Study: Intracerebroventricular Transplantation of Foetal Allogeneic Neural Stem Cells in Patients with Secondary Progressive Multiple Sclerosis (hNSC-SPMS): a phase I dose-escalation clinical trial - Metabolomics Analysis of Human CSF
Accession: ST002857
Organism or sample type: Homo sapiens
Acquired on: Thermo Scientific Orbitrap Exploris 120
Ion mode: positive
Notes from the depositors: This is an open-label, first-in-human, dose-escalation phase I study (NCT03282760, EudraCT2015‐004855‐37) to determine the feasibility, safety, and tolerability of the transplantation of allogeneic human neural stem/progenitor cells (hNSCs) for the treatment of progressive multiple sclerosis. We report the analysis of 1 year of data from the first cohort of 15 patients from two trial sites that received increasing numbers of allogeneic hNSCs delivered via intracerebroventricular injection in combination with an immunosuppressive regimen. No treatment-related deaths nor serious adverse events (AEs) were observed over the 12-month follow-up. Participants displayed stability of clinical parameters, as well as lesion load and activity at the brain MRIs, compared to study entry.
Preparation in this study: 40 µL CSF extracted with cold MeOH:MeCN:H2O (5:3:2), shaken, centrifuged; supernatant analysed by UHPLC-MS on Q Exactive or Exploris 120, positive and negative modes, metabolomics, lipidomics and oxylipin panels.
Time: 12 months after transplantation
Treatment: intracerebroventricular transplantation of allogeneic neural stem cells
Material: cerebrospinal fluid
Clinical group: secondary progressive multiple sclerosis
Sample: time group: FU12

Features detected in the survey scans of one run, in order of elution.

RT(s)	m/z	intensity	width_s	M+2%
110	829.9481	2.0e5	2	-
110	108.0152	7.2e4	11	-
110	267.0427	3.1e5	1	-
110	216.0607	2.8e5	1	-
110	459.2568	2.5e5	2	-
110	737.5083	2.2e5	1	-
110	805.0588	1.4e5	1	-
110	330.1629	1.4e5	82	-
110	189.1486	1.3e5	2	-
110	737.8435	1.2e5	1	-
110	73.5318	9.7e4	4	-
110	163.0390	5.5e5	1	-
110	211.1304	3.9e5	1	-
110	95.0606	3.4e5	4	-
110	171.1380	3.2e5	2	-
110	215.1253	3.1e5	1	-
110	84.0445	2.8e5	9	-
110	829.6969	2.6e5	1	-
110	737.7314	1.6e5	1	-
110	253.1409	1.2e5	2	-
110	239.1754	1.1e5	2	-
110	954.2622	9.4e4	2	-
110	183.1015	8.9e4	8	-
111	190.9794	4.3e5	16	-
111	90.0085	2.9e5	4	-
111	192.9762	2.5e5	8	-
111	115.0755	1.5e5	2	-
111	169.0853	1.2e5	4	-
111	167.9634	8.2e4	5	-
111	170.1176	7.5e4	2	-
111	147.0309	6.3e4	5	-
111	99.0138	6.4e5	4	-
111	385.2198	5.1e5	1	-
111	363.2378	4.2e5	1	-
111	269.1723	2.5e5	2	-
111	180.0655	2.3e5	1	-
111	255.1565	1.0e5	4	-
111	124.0395	8.9e4	8	-
111	136.0619	6.9e4	12	-
111	152.0706	6.8e4	5	-
111	173.0807	6.3e4	6	-
111	213.1417	5.8e5	2	-
111	210.1122	2.5e5	1	-
111	273.0969	1.4e5	83	-
111	112.5196	1.0e5	3	-
111	160.0788	1.4e5	1	-
111	102.0916	1.1e5	1	-
111	185.0809	8.0e4	8	-
111	344.2149	6.6e4	11	-
111	173.0302	5.0e4	4	-
111	411.0938	4.8e4	5	-
112	102.0341	3.3e5	8	-
112	102.0552	1.8e5	11	-
112	267.1201	8.9e4	3	-
112	369.3516	4.8e4	15	-
112	99.0139	6.8e5	9	-
112	94.0452	2.5e5	9	-
112	100.0759	2.5e5	13	-
112	89.0084	1.9e5	19	-
112	95.5018	8.6e4	8	-
112	859.4760	8.2e4	3	-
112	595.1558	6.4e4	16	-
112	118.0500	5.3e4	11	-
112	301.1159	2.3e5	1	-
112	257.1680	1.7e5	2	-
112	169.1223	9.4e4	6	-
112	862.3507	8.0e4	2	-
112	209.1147	6.8e4	2	-
112	295.1151	6.6e4	3	-
112	157.9885	6.5e4	8	-
112	114.9668	5.1e4	11	-
112	101.1076	5.1e4	2	-
112	119.5280	5.0e4	5	-
113	766.9804	1.3e5	3	-
113	111.9685	1.2e5	10	-
113	110.0602	1.0e5	1	-
113	245.1370	8.7e4	1	-
113	117.9597	8.5e4	8	-
113	299.1490	7.8e4	1	-
113	115.0391	4.8e4	8	-
113	149.1172	6.7e5	1	-
113	111.5193	3.3e5	12	-
113	104.5072	1.5e5	7	-
113	766.8681	9.8e4	2	-
113	594.1584	9.3e4	86	-
113	859.7272	9.3e4	2	-
113	183.9882	8.5e4	4	-
113	169.0859	8.1e4	10	-
113	239.2370	5.2e4	7	-
113	166.0863	4.5e4	6	-
113	441.2460	3.0e5	1	-
113	102.5094	2.9e5	8	-
113	209.1284	1.9e5	1	-
113	156.9906	1.8e5	11	-
113	194.1151	1.6e5	2	-
113	862.4761	1.1e5	2	-
113	862.7278	9.9e4	4	-
113	109.5243	9.7e4	11	-
113	303.0584	9.3e4	6	-
113	121.9580	9.0e4	6	-
113	91.0059	8.3e4	1	-
113	859.6015	8.2e4	3	-
113	112.9670	8.2e4	7	-
113	763.9781	8.1e4	3	-
113	764.2006	6.8e4	3	-
113	76.0393	5.6e4	3	-
113	234.1319	5.0e4	6	-
113	131.9743	4.2e5	11	-
113	88.5092	3.6e5	12	-
113	862.8521	1.0e5	2	-
113	172.1332	1.0e5	4	-
113	265.1045	9.7e4	4	-
113	966.4418	9.3e4	4	-
113	281.1721	9.2e4	3	-
113	766.7572	7.9e4	2	-
113	267.0427	7.6e4	3	-
113	167.9985	7.6e4	13	-
113	282.9104	6.6e4	3	-
113	282.2792	6.5e4	14	-
113	225.0605	5.6e4	12	-
113	151.0754	4.7e4	6	-
113	145.0352	3.9e4	2	-
114	97.5145	6.1e5	12	-
114	215.1254	4.8e5	1	-
114	93.5040	2.7e5	6	-
114	269.1381	9.7e4	3	-
114	172.0055	8.0e4	9	-
114	167.1067	7.6e4	6	-
114	153.0910	5.5e4	9	-
114	211.1323	5.5e4	2	-
114	217.0343	5.4e4	13	-
114	764.4247	5.2e4	2	-
114	217.1798	5.2e4	2	-
114	118.5278	5.3e5	15	-
114	273.1672	3.5e5	1	-
114	98.0137	3.3e5	14	-
114	68.9935	2.1e5	12	-
114	862.6011	1.5e5	2	-
114	223.1693	1.5e5	1	-
114	171.9847	9.9e4	7	-
114	767.3146	7.5e4	2	-
114	175.0899	7.4e4	12	-
114	237.2213	5.9e4	10	-
114	130.0500	5.8e4	12	-
114	153.9933	4.9e4	10	-
114	213.1598	1.9e5	1	-
114	109.1014	1.3e5	2	-
114	862.9785	1.1e5	4	-
114	195.1855	8.8e4	1	-
114	126.9721	6.4e4	11	-
114	116.5243	6.2e4	9	-
114	119.0294	5.9e4	6	-
114	225.1123	4.7e4	4	-
114	298.2459	4.5e4	4	-
114	179.1067	4.4e4	3	-
114	103.5078	1.8e5	7	-
114	153.1274	9.3e4	1	-
114	158.9861	7.8e4	11	-
114	184.4854	5.9e4	8	-
114	325.1624	5.9e4	8	-
114	656.2268	5.0e4	2	-
114	354.9321	4.8e4	7	-
114	224.1281	4.6e4	2	-
114	186.0761	4.2e4	1	-
114	108.5177	4.1e4	6	-
114	255.1229	4.0e4	2	-
115	519.1391	3.1e5	18	-
115	175.0342	2.5e5	3	-
115	137.1326	2.5e5	2	-
115	445.2774	1.1e5	1	-
115	155.9935	1.1e5	11	-
115	311.1464	7.0e4	3	-
115	135.1169	5.6e4	2	-
115	235.0941	5.4e4	2	-
115	147.9774	5.0e4	3	-
115	339.1417	4.7e4	5	-
115	181.1223	4.2e4	2	-
115	90.0085	4.0e5	9	-
115	441.2461	3.0e5	1	-
115	114.0173	2.9e5	8	-
115	152.9949	1.3e5	11	-
115	112.5197	1.2e5	6	-
115	285.2038	8.6e4	2	-
115	178.9907	6.5e4	11	-
115	279.2319	5.7e4	17	-
115	429.0886	5.1e4	5	-
115	213.1486	5.0e4	5	-
115	117.5302	4.9e4	2	-
115	197.1171	4.6e4	5	-
115	353.1576	3.8e4	4	-
115	109.5218	4.3e5	11	-
115	115.0157	1.7e5	7	-
115	116.0152	1.0e5	9	-
115	427.2207	7.1e4	5	-
115	174.0292	5.7e4	14	-
115	270.2145	5.1e4	3	-
116	171.0139	2.8e5	1	-
116	194.0299	2.5e5	1	-
116	585.2712	2.3e5	1	-
116	113.0169	2.0e5	14	-
116	555.1766	1.3e5	7	-
116	291.1957	1.1e5	1	-
116	277.1047	7.1e4	2	-
116	128.1071	6.1e4	5	-
116	539.1457	5.4e4	2	-
116	291.1203	5.0e4	4	-
116	153.0546	3.9e5	1	-
116	367.2092	2.8e5	1	-
116	267.1566	2.6e5	2	-
116	94.5024	1.3e5	9	-
116	127.1119	1.1e5	4	-
116	225.0429	1.1e5	1	-
116	227.1642	8.8e4	2	-
116	145.1223	7.0e4	4	-
116	201.1121	5.2e4	5	-
116	223.0938	5.0e4	1	-
116	309.1309	4.6e4	7	-
116	232.9855	3.5e5	1	-
116	345.2272	3.2e5	1	-
116	158.0634	2.4e5	1	-
116	239.1615	1.3e5	2	-
116	287.0175	1.1e5	2	-
116	324.9939	1.1e5	2	-
116	269.1386	1.0e5	6	-
116	207.0175	9.2e4	13	-
116	187.1329	5.6e4	1	-
116	157.0132	4.7e4	8	-
116	172.9773	4.1e4	2	-
116	743.1952	3.9e4	3	-
116	177.0398	7.7e5	1	-
116	159.9692	7.1e5	1	-
116	168.0550	7.1e5	1	-
116	90.9768	5.7e5	1	-
116	150.0445	5.7e5	1	-
116	169.0347	4.2e5	1	-
116	302.0200	3.5e5	1	-
116	223.9884	3.5e5	21	-
116	191.0710	3.4e5	1	-
116	111.5220	3.2e5	12	-
116	172.9563	3.0e5	11	-
116	272.2584	2.7e5	1	-
116	180.9898	2.7e5	1	-
116	151.0241	2.1e5	1	-
116	199.1692	2.0e5	1	-
116	283.0304	2.0e5	1	-
116	181.9882	1.8e5	1	-
116	195.9934	1.8e5	12	-
116	186.9809	1.7e5	1	-
116	119.0138	1.7e5	15	-
116	139.9880	1.7e5	10	-
116	135.0029	1.2e5	2	-
116	138.9954	1.1e5	2	-
116	139.9633	1.1e5	1	-
116	201.9910	1.1e5	2	-
116	174.0402	1.1e5	1	-
116	174.9534	1.0e5	7	-
116	200.0004	8.6e4	1	-
116	521.1355	8.5e4	17	-
116	341.0335	7.8e4	2	-
116	200.9957	7.8e4	1	-
116	140.9618	7.0e4	3	-
116	185.9833	6.5e4	5	-
116	287.8889	5.1e4	3	-
116	669.1756	4.8e4	8	-
116	365.1572	4.6e4	5	-
116	165.0911	4.2e4	4	-
117	633.1506	4.4e5	14	-
117	166.1121	3.8e5	1	-
117	192.0507	2.6e5	1	-
117	207.0867	2.1e5	1	-
117	279.1202	2.0e5	1	-
117	707.1695	1.1e5	12	-
117	331.2170	9.4e4	1	-
117	649.1245	7.8e4	3	-
117	178.0393	7.1e4	1	-
117	224.9885	4.9e4	9	-
117	239.1280	4.7e4	5	-
117	98.0162	4.7e4	2	-
117	157.1223	4.5e4	3	-
117	341.2687	4.3e4	4	-
117	798.1635	4.0e4	2	-
117	110.5205	3.3e5	13	-
117	316.2483	2.7e5	1	-
117	331.2093	1.6e5	1	-
117	119.5230	8.4e4	12	-
117	259.1541	7.6e4	11	-
117	274.1650	6.9e4	2	-
117	114.9643	6.4e4	8	-
117	90.0551	5.4e4	8	-
117	101.5089	5.2e4	2	-
117	171.1015	5.2e4	6	-
117	207.5023	4.8e4	2	-
117	147.9837	2.7e5	16	-
117	107.0705	1.8e5	2	-
117	349.2585	1.8e5	2	-
117	295.2268	1.3e5	3	-
117	313.2374	1.1e5	2	-
117	331.2481	9.0e4	2	-
117	251.1252	8.9e4	2	-
117	89.0598	7.6e4	1	-
117	207.0991	6.2e4	3	-
117	209.0130	4.6e4	7	-
117	243.1955	4.3e4	5	-
117	196.0168	4.2e4	6	-
117	667.1770	1.0e5	85	-
117	520.3402	8.1e4	2	-
117	703.2144	7.9e4	9	-
117	247.2268	7.6e4	1	-
117	293.1359	6.7e4	5	-
117	192.1747	6.4e4	1	-
117	337.1624	5.7e4	8	-
117	202.0161	5.3e4	1	-
117	130.0863	4.7e4	5	-
118	177.1274	5.8e5	1	-
118	121.9663	5.2e5	17	-
118	367.2092	3.8e5	2	-
118	130.5217	1.5e5	13	-
118	257.1372	7.1e4	3	-
118	215.1279	6.6e4	2	-
118	237.1097	5.3e4	2	-
118	227.1278	5.1e4	10	-
118	229.1410	7.7e5	1	-
118	123.9645	3.2e5	17	-
118	207.1591	3.0e5	1	-
118	327.2168	2.5e5	1	-
118	110.5188	1.8e5	12	-
118	105.5201	7.4e4	9	-
118	303.0584	5.6e4	5	-
118	709.1680	4.9e4	10	-
118	379.1729	4.0e4	8	-
118	251.1617	3.2e5	1	-
118	520.1391	1.2e5	21	-
118	223.1302	8.0e4	2	-
118	211.1692	7.3e4	2	-
118	279.1566	4.1e4	2	-
119	115.0731	6.9e5	1	-
119	628.1952	4.8e5	13	-
119	73.0468	2.6e5	1	-
119	103.9555	2.4e5	17	-
119	91.0575	2.1e5	1	-
119	131.0887	1.1e5	1	-
119	631.1924	6.4e4	12	-
119	335.1466	5.1e4	7	-
119	111.0806	4.6e4	1	-
119	554.1762	3.0e5	11	-
119	233.0784	2.8e5	1	-
119	145.9792	8.7e4	16	-
119	217.0811	8.6e4	1	-
119	249.1097	7.3e4	2	-
119	268.0631	6.1e4	1	-
119	349.1622	4.9e4	5	-
119	181.1222	4.9e4	6	-
119	113.5175	4.4e4	3	-
119	75.0998	4.2e4	2	-
119	353.1941	3.9e4	4	-
119	130.5334	3.5e5	15	-
119	183.0781	3.1e5	1	-
119	296.2559	2.4e5	1	-
119	131.5336	2.3e5	17	-
119	179.0637	1.8e5	1	-
119	702.2141	1.2e5	9	-
119	139.0754	1.1e5	1	-
119	381.1887	4.4e4	8	-
119	230.2478	3.3e5	1	-
119	290.2690	3.2e5	1	-
119	340.2824	2.7e5	1	-
119	301.2850	2.2e5	1	-
119	406.3526	1.8e5	1	-
119	307.1515	6.9e4	6	-
119	305.1360	6.9e4	4	-
119	213.1849	5.1e4	4	-
119	119.0295	4.7e4	5	-
119	338.3419	4.4e4	15	-
119	536.1660	3.9e4	3	-
120	362.3266	4.3e5	1	-
120	376.2021	2.3e5	1	-
120	99.0807	9.1e4	2	-
120	309.2037	8.2e4	3	-
120	171.1016	7.6e4	2	-
120	323.1465	7.5e4	3	-
120	209.1172	4.5e4	2	-
120	107.0199	4.1e4	2	-
120	117.5302	3.8e4	4	-
120	161.0961	4.3e5	1	-
120	222.1464	1.0e5	2	-
120	200.1645	6.8e4	2	-
120	297.1674	6.8e4	4	-
120	241.1435	5.2e4	4	-
120	255.1591	4.7e4	3	-
120	369.2636	1.6e5	2	-
120	272.2584	1.4e5	1	-
120	229.2161	1.4e5	1	-
120	105.9537	1.4e5	16	-
120	132.5313	1.1e5	13	-
120	389.2511	1.0e5	1	-
120	295.1515	1.0e5	2	-
120	383.2042	8.5e4	17	-
120	179.1066	7.3e4	1	-
120	288.2533	7.1e4	1	-
120	152.0164	4.8e4	1	-
